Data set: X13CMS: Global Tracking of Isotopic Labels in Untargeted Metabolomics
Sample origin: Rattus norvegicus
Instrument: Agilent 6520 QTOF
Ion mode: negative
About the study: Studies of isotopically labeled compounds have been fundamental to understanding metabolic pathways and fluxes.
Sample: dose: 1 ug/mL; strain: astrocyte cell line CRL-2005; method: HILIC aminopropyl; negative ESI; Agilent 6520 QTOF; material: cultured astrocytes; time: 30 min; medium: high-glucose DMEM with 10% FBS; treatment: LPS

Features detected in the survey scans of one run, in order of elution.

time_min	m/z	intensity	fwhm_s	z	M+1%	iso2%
23.83	294.922	7.0e3	51	-	-	-
23.83	350.891	2.6e3	52	-	-	-
23.86	530.829	2.6e3	51	-	-	-
23.88	301.235	4.2e3	99	-	-	-
23.89	137.035	5.7e3	58	-	-	-
23.89	254.906	4.5e3	56	-	-	-
23.89	286.858	3.0e3	20	-	-	-
23.89	446.868	2.9e3	39	-	-	-
23.94	378.884	4.5e3	51	-	-	-
23.95	420.843	2.4e3	17	-	-	-
23.97	362.907	5.0e3	48	-	-	-
23.97	236.938	3.1e3	24	-	-	-
23.97	462.841	2.5e3	37	-	-	-
23.98	308.945	2.8e3	8	-	-	-
24.00	270.880	5.2e3	41	-	-	-
24.00	346.931	2.6e3	55	-	-	-
24.03	84.991	4.5e3	72	-	-	-
24.06	313.169	3.8e3	68	-	-	-
24.06	238.022	3.0e3	68	-	-	-
24.08	189.039	7.3e3	45	-	-	-
24.08	338.868	4.1e3	49	-	-	-
24.08	506.792	2.5e3	22	-	-	-
24.09	100.964	3.3e3	75	-	-	-
24.11	268.890	3.1e3	23	-	-	-
24.12	252.912	4.5e3	35	-	-	-
24.12	272.876	2.7e3	53	-	-	-
24.14	268.895	3.0e3	24	-	-	-
24.14	570.772	2.8e3	42	-	-	-
24.16	500.842	3.5e3	40	-	-	-
24.16	329.267	2.5e3	73	-	-	-
24.17	91.004	4.7e3	25	-	-	-
24.19	380.848	4.1e3	37	-	-	-
24.19	354.843	3.8e3	36	-	-	-
24.19	129.962	3.4e3	54	-	-	-
24.19	422.832	2.9e3	42	-	-	-
24.19	554.791	2.5e3	46	-	-	-
24.20	296.882	1.0e4	39	-	-	-
24.20	364.869	9.5e3	38	-	-	-
24.20	348.894	9.5e3	37	-	-	-
24.20	178.941	2.8e3	55	-	-	-
